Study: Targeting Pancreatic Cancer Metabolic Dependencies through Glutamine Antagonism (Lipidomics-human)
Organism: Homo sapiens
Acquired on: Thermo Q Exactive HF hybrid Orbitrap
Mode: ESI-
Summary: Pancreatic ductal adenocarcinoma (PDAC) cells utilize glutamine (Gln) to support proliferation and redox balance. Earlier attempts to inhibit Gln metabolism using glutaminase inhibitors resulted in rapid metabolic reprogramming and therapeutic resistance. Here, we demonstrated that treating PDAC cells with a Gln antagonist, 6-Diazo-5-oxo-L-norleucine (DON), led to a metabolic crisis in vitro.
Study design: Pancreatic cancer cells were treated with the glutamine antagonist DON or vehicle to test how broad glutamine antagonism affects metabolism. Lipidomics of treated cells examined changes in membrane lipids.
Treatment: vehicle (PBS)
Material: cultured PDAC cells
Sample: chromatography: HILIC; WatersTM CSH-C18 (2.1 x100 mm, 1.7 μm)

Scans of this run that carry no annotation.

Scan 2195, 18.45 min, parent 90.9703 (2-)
74.9896  100% / 93.0001  73% / 90.9702  48% / 59.9661  13% / 77.7603  8% / 77.7787  7% / 75.9609  6% / 77.7920  6% / 77.7496  3% / 77.7445  3% / 77.7549  3% / 77.7705  3%

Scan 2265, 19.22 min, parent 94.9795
76.9689  100% / 94.9794  38%

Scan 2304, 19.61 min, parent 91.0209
74.9896  100% / 91.0209  10% / 77.7561  9% / 77.7782  9% / 59.9660  8% / 77.7905  5% / 77.7463  4% / 75.9610  4% / 77.7855  3%

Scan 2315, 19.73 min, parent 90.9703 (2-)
74.9896  100% / 93.0001  71% / 90.9702  42% / 59.9661  14% / 77.7792  8% / 75.9610  8% / 77.7593  5% / 77.7904  4% / 77.7454  4% / 77.7677  3%

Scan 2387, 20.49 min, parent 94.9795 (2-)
76.9689  100% / 94.9794  36%

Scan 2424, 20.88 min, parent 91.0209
74.9896  100% / 59.9661  9% / 91.0209  8% / 77.7791  6% / 77.7607  5% / 77.7474  4% / 75.9608  4%

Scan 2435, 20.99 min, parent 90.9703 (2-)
74.9896  100% / 93.0002  70% / 90.9702  37% / 59.9661  18% / 75.9610  7% / 77.7602  6% / 77.7791  6% / 77.7467  4% / 77.7893  4%

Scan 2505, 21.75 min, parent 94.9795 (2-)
76.9688  100% / 94.9794  36%

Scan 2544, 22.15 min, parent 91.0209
74.9896  100% / 91.0210  11% / 59.9660  10% / 77.7815  4% / 75.9609  4% / 77.7547  4% / 77.7905  4%

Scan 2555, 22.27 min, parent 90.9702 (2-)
74.9896  100% / 93.0001  69% / 90.9701  40% / 59.9661  16% / 75.9610  6% / 77.7590  5% / 77.7820  5%

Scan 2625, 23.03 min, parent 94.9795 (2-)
76.9689  100% / 94.9794  35%

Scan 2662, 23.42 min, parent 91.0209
74.9896  100% / 91.0209  12% / 59.9660  10% / 77.7760  7% / 77.7526  5% / 75.9611  4%

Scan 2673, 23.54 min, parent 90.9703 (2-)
74.9896  100% / 93.0001  75% / 90.9701  40% / 59.9661  18% / 77.7536  8% / 77.7753  7% / 75.9608  6% / 77.7876  6% / 77.7443  4%

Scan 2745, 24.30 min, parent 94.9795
76.9689  100% / 94.9795  34% / 58.9707  4%

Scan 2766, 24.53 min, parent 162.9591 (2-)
122.9664  100% / 56.9946  80% / 166.9565  36% / 121.4872  26% / 121.5284  21% / 121.5093  19% / 162.9594  18% / 140.9769  16% / 77.7525  15% / 77.7796  14% / 77.7885  14% / 184.9659  11% / 121.4647  9% / 77.7582  9% / 77.7702  8% / 77.7410  8% / 121.5561  8% / 77.7456  7% / 59.9839  7% / 121.5392  5% / 77.7217  5% / 77.7649  5% / 60.9919  5% / 93.4771  5% / 112.7212  4% / 146.3898  4% / 66.0904  4% / 128.7230  4% / 62.2256  4% / 144.6264  4%

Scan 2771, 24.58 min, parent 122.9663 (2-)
77.7768  100% / 59.9841  88% / 77.7540  71% / 77.7894  68% / 77.7443  52% / 56.9945  48% / 77.7596  34% / 77.7695  32% / 97.8615  22% / 63.9015  19% / 54.0129  19% / 87.1342  18% / 51.7814  18% / 77.7345  17% / 140.3161  17% / 133.3695  17% / 121.4261  17% / 73.5097  17% / 96.9541  16%

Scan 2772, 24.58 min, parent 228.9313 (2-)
188.9385  100% / 206.9499  17% / 56.9945  13% / 77.7794  13% / 77.7886  10% / 121.5081  10% / 77.7577  9% / 121.5255  9% / 121.5374  9% / 77.7454  9% / 121.4840  8% / 59.9841  7% / 121.5176  7% / 121.4950  7% / 77.7330  6% / 77.7738  6% / 121.4710  5% / 77.7692  5% / 121.5548  5% / 77.7516  5% / 215.9277  5% / 77.7977  4% / 121.4606  4% / 228.9307  4% / 121.5454  3% / 240.3087  3% / 83.8916  3%

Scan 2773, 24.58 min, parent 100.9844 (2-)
77.7533  100% / 77.7761  88% / 77.7415  58% / 77.7850  57% / 56.9945  42% / 77.7903  35% / 77.7294  32% / 77.7654  21% / 77.7462  21% / 77.7219  19% / 60.9917  19% / 113.1045  18% / 76.6435  18% / 77.7492  17% / 106.1622  16% / 81.0457  16% / 81.9151  15%

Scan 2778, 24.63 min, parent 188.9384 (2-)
188.9386  100% / 56.9946  38% / 59.9841  27% / 121.4850  26% / 121.5303  26% / 121.5114  19% / 206.9496  18% / 77.7754  17% / 121.5518  13% / 77.7441  11% / 77.7859  11% / 77.7570  9% / 121.4604  8% / 77.7912  8% / 77.7312  7% / 77.7517  6% / 77.7809  6% / 121.4441  6% / 77.7652  6% / 121.5739  5% / 93.4746  4% / 162.9584  4% / 108.7082  4% / 68.7522  4% / 77.7356  4% / 71.9336  4% / 94.4150  3%

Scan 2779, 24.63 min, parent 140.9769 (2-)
121.4845  100% / 77.7528  82% / 121.5251  76% / 77.7738  63% / 121.5024  58% / 77.7852  49% / 77.7619  39% / 121.4582  33% / 77.7394  32% / 121.5358  32% / 121.5482  26% / 121.5130  26% / 121.4668  19% / 77.7304  18% / 114.9358  17% / 77.7695  17% / 93.4752  17% / 54.1896  15% / 77.7668  15% / 110.0255  14% / 120.2951  14% / 91.1679  14% / 114.9550  13% / 70.6080  13% / 56.0539  12%

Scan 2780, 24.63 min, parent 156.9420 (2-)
90.9702  100% / 121.5297  8% / 156.9421  7% / 121.5068  6% / 77.7783  6% / 121.4884  5% / 77.7509  5% / 77.7420  5% / 121.5528  4% / 121.4598  3%

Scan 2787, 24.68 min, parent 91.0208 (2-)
74.9896  100% / 93.0001  66% / 59.9661  16% / 91.0210  9% / 77.7771  7% / 77.7545  7% / 75.9612  6% / 77.7897  4% / 77.7448  4%

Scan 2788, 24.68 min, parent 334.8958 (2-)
294.9033  100% / 334.8960  77% / 121.4849  40% / 56.9946  39% / 121.5317  34% / 188.9387  33% / 77.7532  29% / 77.7769  28% / 77.7874  26% / 211.4638  26% / 312.9145  19% / 77.7399  17% / 121.5108  16% / 121.4600  15% / 121.5515  14% / 59.9841  11% / 77.7702  10% / 77.7576  9% / 121.5206  9% / 77.7324  8% / 77.7981  7% / 178.8961  6% / 121.4693  6% / 89.9170  6% / 52.1825  6% / 111.3984  6% / 121.4937  6% / 118.4703  5% / 142.2197  5% / 77.8188  5% / 71.0176  5% / 58.9139  5% / 85.8852  5%

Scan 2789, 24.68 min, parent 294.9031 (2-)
188.9386  100% / 294.9027  47% / 210.1334  25% / 121.5085  19% / 121.5320  19% / 59.9841  17% / 56.9947  17% / 121.4897  15% / 206.9491  15% / 77.7783  13% / 77.7803  12% / 121.4789  11% / 77.7415  11% / 121.4606  11% / 77.7507  10% / 77.7851  7% / 121.5223  7% / 77.7729  6% / 77.7318  6% / 121.5555  6% / 121.5461  6% / 77.7559  6% / 77.7896  5% / 77.7662  5% / 77.7929  4% / 312.9129  4% / 109.7317  4% / 93.4785  4% / 121.4420  4% / 124.0968  4% / 130.2296  4% / 121.5850  4% / 85.3651  4% / 74.1748  4% / 77.7976  4% / 65.5535  3%

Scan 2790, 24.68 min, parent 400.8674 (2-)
400.8667  100% / 294.9035  48% / 121.5280  41% / 77.7544  40% / 77.7776  38% / 121.5083  37% / 121.4840  34% / 188.9391  31% / 211.9300  25% / 56.9945  23% / 77.7872  23% / 77.7426  21% / 121.5464  19% / 121.4604  15% / 77.7715  13% / 121.4998  12% / 121.4708  12% / 77.7819  12% / 77.7502  11% / 121.4944  10% / 59.9842  9% / 227.3838  8% / 301.8602  8% / 121.5562  8% / 121.4448  8% / 312.9135  8% / 77.7956  7% / 77.7628  7% / 94.7878  7% / 57.9543  7% / 137.1213  7% / 93.4834  7% / 93.4771  7% / 73.0387  7% / 77.7305  7% / 108.1129  6%

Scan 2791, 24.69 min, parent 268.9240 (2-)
228.9314  100% / 188.9384  62% / 56.9946  19% / 121.4830  17% / 77.7769  17% / 121.5343  12% / 121.5115  12% / 121.5201  12% / 77.7419  11% / 77.7886  11% / 268.9236  11% / 121.4659  10% / 211.9330  10% / 77.7560  10% / 206.9486  10% / 59.9840  9% / 77.7812  8% / 77.7700  8% / 121.5021  7% / 77.7602  6% / 77.7654  6% / 121.5432  6% / 77.7506  6% / 121.4929  6% / 121.5565  5% / 272.9211  5% / 77.8003  5% / 77.7327  5% / 121.4482  4% / 79.6001  4% / 68.8142  3% / 77.7466  3% / 121.4355  3%

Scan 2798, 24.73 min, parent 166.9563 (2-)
121.5263  100% / 77.7749  92% / 121.5062  85% / 77.7440  63% / 121.4661  61% / 77.7512  60% / 77.7847  58% / 121.4799  53% / 121.4909  51% / 77.7306  44% / 77.7799  41% / 121.5564  40% / 121.5469  38% / 77.7899  31% / 77.7648  30% / 93.4805  29% / 121.4395  24% / 77.7690  23% / 51.4914  20% / 77.7953  20% / 85.3398  20% / 77.7390  20% / 66.9791  19% / 77.8011  19% / 77.7367  19% / 96.8569  18% / 61.1375  18% / 74.0532  17%

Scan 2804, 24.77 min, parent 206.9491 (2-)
121.5288  100% / 121.4873  82% / 77.7772  71% / 121.5051  67% / 77.7503  52% / 121.5510  48% / 77.7414  43% / 213.4821  42% / 121.4595  36% / 77.7559  35% / 188.9382  35% / 77.7888  30% / 77.7648  27% / 121.4406  25% / 77.7319  21% / 121.4681  16% / 216.0130  15% / 77.7268  14% / 206.9497  14% / 72.7669  14% / 86.2954  14% / 78.2712  14%

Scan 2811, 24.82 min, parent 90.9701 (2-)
74.9896  100% / 93.0002  76% / 59.9661  16% / 90.9700  16% / 77.7763  8% / 75.9611  7% / 77.7560  5% / 77.7447  5% / 77.7858  4%

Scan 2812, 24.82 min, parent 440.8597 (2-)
400.8679  100% / 188.9384  42% / 440.8601  30% / 56.9946  27% / 121.4862  22% / 121.5271  22% / 210.7024  15% / 294.9027  14% / 77.7518  14% / 77.7426  13% / 121.5032  12% / 77.7793  12% / 77.7734  10% / 121.4670  10% / 121.5514  9% / 77.7910  9% / 77.7573  9% / 77.7857  9% / 121.5378  9% / 77.7666  7% / 121.5140  7% / 77.7327  6% / 59.9842  6% / 77.7987  5% / 86.9716  4% / 121.4382  4% / 363.0543  4% / 66.4738  4% / 458.9527  4% / 241.3180  4% / 58.3914  4% / 157.4154  4% / 120.4367  4% / 402.8977  4%

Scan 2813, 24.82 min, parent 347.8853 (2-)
188.9382  100% / 121.5303  76% / 77.7756  66% / 210.7012  66% / 294.9034  64% / 77.7554  60% / 400.8654  60% / 121.4916  36% / 121.5146  36% / 77.7441  35% / 56.9944  34% / 486.0255  33% / 121.5038  30% / 121.4811  28% / 77.7668  28% / 77.7806  27% / 121.4686  25% / 77.7320  22% / 121.4593  22% / 77.7896  21% / 121.5493  20% / 121.5571  16% / 121.5755  14% / 121.5397  13% / 77.7986  13% / 297.0922  12% / 90.4763  12% / 77.7201  12% / 77.7616  12% / 77.7394  12% / 143.4715  11% / 72.8169  11% / 78.9342  10% / 62.3633  10%

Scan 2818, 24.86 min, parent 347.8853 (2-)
188.9387  100% / 400.8663  61% / 77.7778  58% / 121.4881  56% / 294.9034  48% / 121.5103  46% / 77.7534  44% / 121.5367  36% / 77.7431  32% / 121.4688  29% / 210.6895  28% / 121.5519  26% / 486.0128  21% / 77.7586  21% / 121.5258  20% / 56.9945  19% / 77.7324  19% / 77.7911  18% / 301.8135  18% / 77.7825  17% / 486.2187  17% / 121.5192  15% / 77.7696  15% / 77.7646  13% / 645.1037  13% / 59.9842  12% / 77.7995  12% / 121.4462  11% / 121.5608  10% / 104.6369  10% / 636.9884  10% / 206.9498  10% / 121.4599  9% / 71.3522  9% / 106.9039  9% / 61.5829  8%

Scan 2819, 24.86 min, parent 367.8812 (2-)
121.4908  100% / 210.4643  91% / 188.9382  80% / 121.5373  70% / 77.7449  62% / 77.7761  59% / 400.8671  58% / 486.0364  55% / 77.7580  51% / 121.4655  49% / 294.9026  46% / 121.5052  44% / 121.5167  44% / 121.5568  40% / 121.5267  33% / 77.7868  32% / 77.7918  31% / 77.7816  30% / 486.2009  27% / 77.7716  26% / 334.8934  25% / 485.8371  23% / 77.7323  21% / 124.9876  20% / 56.9945  18% / 609.0856  18% / 63.4948  18% / 347.8819  18% / 121.4342  17% / 99.3743  17% / 93.4773  16% / 121.5487  16% / 53.5298  15% / 114.2346  14% / 121.6133  14% / 93.7498  14%

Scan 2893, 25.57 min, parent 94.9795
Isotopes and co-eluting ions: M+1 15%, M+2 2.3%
76.9689  100% / 94.9794  36% / 58.9706  3%

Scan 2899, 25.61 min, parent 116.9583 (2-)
77.7764  100% / 121.4922  95% / 99.9246  85% / 60.9920  84% / 121.5274  76% / 121.5128  73% / 77.7897  56% / 77.7580  52% / 121.5384  50% / 77.7527  44% / 121.5541  43% / 77.7424  42% / 77.7817  41% / 121.4715  39% / 77.7475  36% / 90.9701  35% / 77.7682  33% / 98.9230  31% / 72.9684  30% / 121.4626  27% / 77.7319  23% / 103.7554  23%

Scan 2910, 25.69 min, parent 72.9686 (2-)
77.7552  100% / 77.7737  91% / 77.7871  80% / 77.7823  67% / 77.7444  53% / 77.7499  51% / 77.7394  46% / 77.7654  40% / 77.7792  33% / 77.7291  30% / 77.8001  26% / 60.2407  25% / 75.0506  25% / 77.8094  23% / 77.9812  23% / 54.0051  22% / 56.9125  22% / 77.7954  21% / 77.7336  20% / 54.3667  19%

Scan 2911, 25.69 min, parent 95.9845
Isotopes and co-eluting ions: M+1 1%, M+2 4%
77.9684  100% / 74.9340  11% / 86.9677  11%

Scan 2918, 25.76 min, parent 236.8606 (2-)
236.8607  100% / 72.9686  32% / 59.9841  26% / 121.5310  24% / 121.4888  20% / 77.7529  14% / 121.5066  13% / 77.7797  12% / 212.6255  11% / 77.7439  10% / 121.5531  9% / 77.7741  9% / 121.4610  8% / 121.4424  7% / 60.9919  6% / 121.4791  5% / 121.5216  4% / 77.8110  4% / 93.4813  4% / 77.7297  4% / 77.7671  4% / 77.7628  4% / 121.4700  4% / 121.1080  4% / 139.1491  4% / 99.2588  4% / 85.1639  3% / 56.1492  3% / 89.4561  3% / 79.2637  3% / 51.2960  3% / 62.2120  3% / 62.8325  3% / 63.5661  3%

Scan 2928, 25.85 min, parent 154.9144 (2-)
121.5313  100% / 121.4864  95% / 77.7761  89% / 77.7532  87% / 121.5073  75% / 77.7890  55% / 77.7429  47% / 77.7713  43% / 121.5465  39% / 77.7836  36% / 59.9842  34% / 121.4667  34% / 121.5216  34% / 121.4574  33% / 121.4770  30% / 121.5559  29% / 72.9688  27% / 77.7631  25% / 77.7384  24% / 77.8103  21% / 121.4470  20% / 54.0160  19% / 77.7326  19% / 86.9700  19% / 159.8290  18% / 102.4737  17% / 77.7968  17% / 101.8591  17% / 93.4804  16% / 72.5187  16% / 109.9759  15% / 121.3934  15% / 54.0087  15% / 50.9340  14%

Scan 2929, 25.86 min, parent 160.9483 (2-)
60.9919  100% / 77.7767  37% / 121.5220  35% / 77.7549  32% / 121.4794  31% / 77.7428  31% / 72.9685  30% / 121.5325  28% / 121.5403  26% / 121.5038  25% / 77.7708  24% / 121.5518  23% / 121.4907  23% / 77.7863  23% / 121.4669  17% / 121.4574  16% / 77.7806  16% / 77.7306  15% / 121.4429  15% / 77.7495  13% / 77.7378  12% / 121.4960  10% / 77.7952  10% / 121.5709  9% / 93.4840  9% / 61.3465  7% / 75.2044  7%
